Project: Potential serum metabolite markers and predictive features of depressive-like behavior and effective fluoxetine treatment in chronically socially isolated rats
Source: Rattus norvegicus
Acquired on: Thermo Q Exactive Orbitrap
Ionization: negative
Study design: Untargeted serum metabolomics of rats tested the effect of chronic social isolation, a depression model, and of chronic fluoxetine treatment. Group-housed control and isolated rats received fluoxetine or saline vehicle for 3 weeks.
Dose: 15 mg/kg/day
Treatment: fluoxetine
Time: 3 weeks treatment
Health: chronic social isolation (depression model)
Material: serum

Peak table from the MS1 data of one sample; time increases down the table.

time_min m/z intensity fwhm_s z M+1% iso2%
5.73 269.067 2.7e5 16 1 9 -
5.73 129.057 1.9e5 20 - - -
5.73 158.047 1.0e5 23 - - -
5.73 188.987 8.1e4 16 - - -
5.73 533.144 7.6e4 10 - - -
5.73 217.053 7.0e4 53 - - -
5.73 755.290 6.6e4 13 - - -
5.73 361.075 6.2e4 13 - - -
5.73 554.316 5.8e4 23 - - -
5.73 412.140 4.8e4 13 - - -
5.73 695.327 3.8e4 20 - - -
5.73 265.011 3.2e4 20 - - -
5.73 421.038 3.2e4 13 - - -
5.73 239.985 2.9e4 13 - - -
5.73 332.062 2.6e4 13 - - -
5.73 570.194 2.6e4 13 - - -
5.73 279.959 2.2e4 16 - - -
5.73 216.057 2.1e4 63 - - -
5.73 106.982 1.5e4 16 - - -
5.73 132.901 1.3e4 23 - - -
5.73 68.996 8.1e3 33 - - -
5.78 308.117 5.2e5 20 1 12 4
5.78 112.987 4.1e5 60 - - -
5.78 231.099 3.2e5 23 1 9 -
5.78 507.165 1.7e5 13 - - -
5.78 473.181 1.5e5 13 - - -
5.78 567.129 5.9e4 13 - - -
5.78 236.971 5.4e4 16 - - -
5.78 470.349 5.1e4 13 - - -
5.78 202.041 4.5e4 53 - - -
5.78 294.094 2.3e4 16 - - -
5.78 204.993 1.6e4 13 - - -
5.78 201.803 1.5e4 70 - - -
5.78 326.073 1.3e4 50 - - -
5.78 134.062 9.9e3 30 - - -
5.84 173.058 4.7e5 20 1 6 -
5.84 232.976 4.1e5 16 1 8 -
5.84 389.120 1.9e5 16 1 18 -
5.84 208.062 1.5e5 23 - - -
5.84 282.135 8.4e4 20 - - -
5.84 235.069 8.4e4 13 - - -
5.84 155.047 8.0e4 20 - - -
5.84 206.083 7.0e4 20 - - -
5.84 157.038 6.1e4 13 - - -
5.84 336.152 5.9e4 20 - - -
5.84 619.273 5.7e4 13 1 44 -
5.84 362.101 5.0e4 16 - - -
5.84 153.020 4.5e4 20 - - -
5.84 109.031 3.3e4 23 - - -
5.84 93.010 3.1e4 16 - - -
5.84 311.077 2.9e4 20 - - -
5.84 186.093 2.9e4 20 - - -
5.84 653.257 2.8e4 13 - - -
5.84 164.073 2.6e4 23 - - -
5.84 144.083 2.6e4 13 - - -
5.84 225.040 2.3e4 13 - - -
5.84 236.053 2.2e4 16 - - -
5.84 432.151 2.2e4 13 - - -
5.84 399.147 1.6e4 16 - - -
5.84 359.135 1.4e4 86 - - -
5.84 110.001 1.2e4 93 - - -
5.84 405.213 1.2e4 20 - - -
5.84 157.052 1.0e4 36 - - -
5.84 106.006 9.3e3 26 - - -
5.89 92.035 2.9e5 66 - - -
5.89 276.018 5.5e4 16 - - -
5.89 502.157 4.8e4 16 - - -
5.89 138.032 3.0e4 13 - - -
5.89 364.017 2.7e4 36 - - -
5.89 364.098 2.0e4 13 - - -
5.89 269.947 1.9e4 53 - - -
5.89 189.089 1.4e4 13 - - -
5.89 105.024 1.4e4 40 - - -
5.89 472.078 1.4e4 33 - - -
5.89 319.151 1.3e4 13 - - -
5.89 273.042 1.1e4 46 - - -
5.94 512.268 2.9e5 13 1 28 -
5.94 197.809 1.2e5 46 - - -
5.94 195.811 9.9e4 46 - - -
5.94 199.806 6.4e4 46 - - -
5.94 444.333 5.8e4 13 - - -
5.94 773.535 2.7e4 17 - - -
5.94 108.047 2.0e4 17 - - -
5.94 209.013 1.6e4 16 - - -
5.94 775.548 1.5e4 17 - - -
6.00 188.036 3.6e5 17 - - -
6.00 126.937 2.6e5 36 - - -
6.00 204.052 1.2e5 13 - - -
6.00 332.073 6.2e4 10 - - -
6.00 186.046 4.5e4 56 - - -
6.00 190.073 3.8e4 23 - - -
6.00 185.057 3.6e4 20 - - -
6.00 747.519 3.4e4 17 1 36 -
6.00 205.036 3.0e4 30 - - -
6.00 135.031 3.0e4 33 - - -
6.00 745.504 2.4e4 17 - - -
6.00 376.143 1.8e4 20 - - -
6.00 89.040 1.5e4 96 - - -
6.00 252.091 1.4e4 23 - - -
6.00 119.026 1.4e4 86 - - -
